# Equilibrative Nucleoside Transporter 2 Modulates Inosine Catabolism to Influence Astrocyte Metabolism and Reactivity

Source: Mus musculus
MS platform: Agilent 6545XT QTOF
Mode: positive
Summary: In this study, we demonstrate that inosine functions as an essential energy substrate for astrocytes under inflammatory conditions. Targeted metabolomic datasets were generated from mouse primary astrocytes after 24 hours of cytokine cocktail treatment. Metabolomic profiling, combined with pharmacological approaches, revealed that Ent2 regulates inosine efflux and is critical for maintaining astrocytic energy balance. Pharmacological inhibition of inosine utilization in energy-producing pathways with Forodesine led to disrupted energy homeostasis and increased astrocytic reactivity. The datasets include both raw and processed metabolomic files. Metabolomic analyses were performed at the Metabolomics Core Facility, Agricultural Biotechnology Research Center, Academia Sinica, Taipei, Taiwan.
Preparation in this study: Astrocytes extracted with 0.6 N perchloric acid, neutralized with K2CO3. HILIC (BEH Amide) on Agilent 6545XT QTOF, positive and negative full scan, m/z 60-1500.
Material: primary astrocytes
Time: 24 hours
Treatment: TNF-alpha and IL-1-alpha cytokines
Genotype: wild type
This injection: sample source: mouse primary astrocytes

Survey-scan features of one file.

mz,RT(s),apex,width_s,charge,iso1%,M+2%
119.086,77,2.3e3,2,-,-,-
96.068,77,1.8e3,4,-,-,-
91.054,77,1.8e3,5,-,-,-
239.149,78,2.5e4,2,1,7,-
283.175,78,1.5e4,2,1,11,-
111.091,78,1.4e4,2,-,-,-
388.254,78,1.2e4,1,1,13,-
367.132,78,1.1e4,2,1,13,-
202.179,78,9.6e3,2,-,-,-
432.279,78,8.8e3,2,1,13,-
97.076,78,7.2e3,2,-,-,-
300.201,78,5.1e3,2,-,-,-
134.082,78,4.9e3,2,-,-,-
476.306,78,4.8e3,2,-,-,-
213.032,78,4.2e3,2,-,-,-
459.118,78,3.8e3,2,-,-,-
520.332,78,3.6e3,2,-,-,-
325.321,78,3.3e3,1,-,-,-
228.116,78,3.3e3,2,-,-,-
196.169,78,3.0e3,2,-,-,-
244.263,78,3.0e3,2,-,-,-
247.019,78,2.9e3,2,-,-,-
130.086,78,2.8e3,2,-,-,-
139.123,78,2.6e3,3,-,-,-
177.112,78,2.1e3,2,-,-,-
297.101,78,2.1e3,1,-,-,-
564.357,78,2.0e3,2,-,-,-
353.352,78,1.9e3,1,-,-,-
148.043,78,1.6e3,2,-,-,-
153.138,78,1.6e3,2,-,-,-
370.012,78,1.5e3,2,-,-,-
103.086,78,1.5e3,25,-,-,-
312.978,78,9.1e5,2,1,11,-
344.020,78,3.9e5,2,1,11,-
314.989,78,1.5e5,2,1,7,6
346.034,78,1.2e5,2,1,7,6
125.071,78,1.0e5,2,-,-,-
366.001,78,9.9e4,2,1,7,-
123.055,78,4.4e4,2,1,4,-
157.097,78,3.7e4,2,1,6,-
257.971,78,2.9e4,2,1,6,8
187.053,78,2.8e4,2,1,5,-
195.123,78,2.3e4,2,-,-,-
368.015,78,2.3e4,2,-,-,-
402.071,78,1.3e4,2,1,15,-
227.175,78,1.2e4,2,1,10,-
89.060,78,1.0e4,2,-,-,-
83.060,78,1.0e4,3,1,3,5
381.974,78,9.2e3,2,1,10,-
286.997,78,7.4e3,2,1,11,9
502.292,78,7.0e3,2,1,19,-
108.044,78,6.9e3,2,1,14,-
315.976,78,6.7e3,2,-,-,-
82.065,78,6.0e3,2,-,-,-
404.087,78,5.6e3,2,-,-,-
80.050,78,5.2e3,2,-,-,-
133.086,78,5.0e3,2,-,-,-
217.104,78,5.0e3,2,-,-,-
327.200,78,4.7e3,2,-,-,-
312.046,78,4.7e3,2,-,-,-
400.342,78,4.3e3,2,1,19,-
59.060,78,3.8e3,3,-,-,-
393.151,78,3.3e3,2,-,-,-
383.987,78,3.3e3,2,-,-,-
99.055,78,3.2e3,3,-,-,-
143.082,78,3.2e3,2,-,-,-
110.071,78,3.1e3,6,-,-,-
300.278,78,3.0e3,2,2,48,-
151.096,78,3.0e3,2,-,-,-
461.133,78,2.8e3,2,-,-,-
140.071,78,2.6e3,1,-,-,-
261.130,78,2.4e3,2,-,-,-
147.988,78,2.1e3,2,-,-,-
131.027,78,2.0e3,2,-,-,-
289.012,78,1.9e3,2,-,-,-
283.949,78,1.6e3,3,-,-,-
226.928,78,1.6e3,2,-,-,-
82.029,78,1.6e3,2,-,-,-
544.339,78,1.5e3,2,-,-,-
100.112,78,1.5e3,2,-,-,-
298.098,79,4.0e5,2,1,9,2
136.062,79,7.8e4,2,1,4,-
117.023,79,6.5e3,2,-,-,-
126.071,79,5.0e3,2,-,-,-
82.052,79,4.9e3,5,-,-,-
119.037,79,4.3e3,2,-,-,-
81.045,79,3.4e3,3,-,-,-
173.078,79,2.0e3,3,-,-,-
111.055,79,2.2e4,5,1,5,-
453.343,79,2.1e3,2,-,-,-
229.010,80,1.9e4,3,1,7,-
130.159,80,2.3e3,5,-,-,-
253.202,80,1.4e3,5,-,-,-
201.102,82,1.5e3,34,-,-,-
174.075,82,3.7e3,6,1,11,-
175.053,82,2.4e3,4,-,-,-
226.180,83,1.1e4,3,1,14,-
266.172,83,5.1e3,3,1,12,-
155.117,85,1.5e3,7,-,-,-
255.181,86,5.0e4,5,1,7,1
386.084,86,2.0e4,4,1,12,6
181.108,86,8.9e3,6,1,11,-
346.034,88,8.7e3,5,1,12,9
368.015,88,3.1e3,5,1,13,11
257.971,88,2.3e3,5,1,12,-
167.093,88,1.6e5,6,1,5,-
314.992,88,9.5e3,5,1,11,11
81.045,88,8.0e3,7,-,-,-
122.071,88,2.1e3,8,-,-,-
139.097,89,5.2e3,8,1,8,-
224.128,89,3.2e3,37,-,-,-
118.086,89,2.3e3,37,-,-,-
283.949,89,1.7e3,5,-,-,-
284.994,90,2.1e3,7,-,-,-
132.012,91,2.6e4,7,1,4,-
150.055,94,1.9e3,12,-,-,-
125.071,97,1.2e4,9,1,7,-
143.081,97,1.5e4,9,1,6,-
126.055,97,2.0e3,9,-,-,-
82.065,97,1.7e3,11,-,-,-
108.044,98,2.5e3,9,-,-,-
92.024,101,2.5e3,9,-,-,-
136.063,101,8.7e5,9,1,4,-
119.035,101,2.4e4,9,1,5,-
109.051,101,3.4e3,9,-,-,-
94.040,101,1.6e3,9,-,-,-
260.185,103,1.7e3,12,-,-,-
128.953,105,2.4e3,33,-,-,-
138.066,105,2.4e3,20,-,-,-
98.975,106,1.6e3,41,-,-,-
116.106,107,5.6e3,11,1,8,-
99.081,107,2.9e3,11,-,-,-
58.065,107,2.6e3,12,-,-,-
150.112,107,1.7e3,8,-,-,-
268.103,108,9.5e3,12,-,-,-
144.927,108,2.0e3,33,-,-,-
86.096,108,1.7e3,35,-,-,-
215.223,110,2.4e4,5,1,7,-
84.081,110,1.7e4,27,1,5,-
72.081,110,5.1e3,28,1,8,-
226.082,110,2.0e3,9,-,-,-
115.123,110,1.6e3,27,-,-,-
114.067,110,4.4e5,10,1,3,-
146.165,110,2.0e4,5,1,6,-
158.165,110,1.4e4,26,1,9,-
129.138,110,1.1e4,27,1,7,-
203.223,110,1.1e4,5,1,9,-
227.223,110,9.2e3,28,1,12,-
89.108,110,5.9e3,27,-,-,-
121.040,110,4.3e3,11,1,9,-
112.112,110,3.8e3,28,-,-,-
98.096,110,2.7e3,28,-,-,-
141.138,110,2.6e3,25,-,-,-
127.122,110,2.5e3,28,-,-,-
159.028,111,5.6e3,4,1,5,-
112.051,112,3.7e3,10,-,-,-
231.079,112,1.8e3,4,-,-,-
137.046,113,3.5e5,3,1,3,-
110.035,113,3.7e3,3,-,-,-
159.059,113,2.5e3,3,-,-,-
200.047,114,3.1e4,2,1,7,21
154.042,114,1.6e4,2,1,6,25
119.073,114,1.6e3,3,-,-,-
340.047,115,1.7e3,15,-,-,-
52.087,123,1.5e3,12,-,-,-
179.040,124,5.2e3,14,-,-,-
88.064,124,3.0e3,14,-,-,-
177.043,124,5.5e3,13,-,-,-
285.046,124,3.1e3,13,-,-,-
105.090,124,2.7e3,11,-,-,-
232.043,124,1.7e3,13,-,-,-
338.049,125,2.5e3,14,-,-,-
283.049,125,1.7e3,13,-,-,-
287.044,126,2.0e3,13,-,-,-
150.022,126,1.5e3,3,-,-,-
181.999,126,1.7e3,4,-,-,-
183.996,126,1.4e3,5,-,-,-
137.045,127,1.8e4,5,1,4,-
112.051,127,2.8e3,4,-,-,-
136.062,127,2.3e3,13,-,-,-
97.065,127,1.8e3,44,-,-,-
149.024,128,1.6e3,7,-,-,-
114.066,128,1.4e3,37,-,-,-
98.060,130,2.2e3,6,-,-,-
56.049,130,1.7e3,6,-,-,-
217.064,131,1.7e5,4,1,5,2
186.022,131,2.6e4,5,1,6,3
114.037,131,1.7e4,5,1,4,3
160.042,131,3.6e3,5,-,-,-
58.995,131,3.4e3,5,-,-,-
199.053,131,3.2e3,4,-,-,-
144.065,131,2.3e3,6,-,-,-
140.016,131,1.7e3,5,-,-,-
203.049,131,1.0e5,5,1,5,2
100.021,131,3.1e4,5,1,4,4
201.087,131,2.6e4,5,1,7,-
146.027,131,1.7e4,5,1,5,4
172.006,131,1.0e4,5,1,7,5
99.055,131,9.1e3,5,1,5,-
185.038,131,5.8e3,5,-,-,-
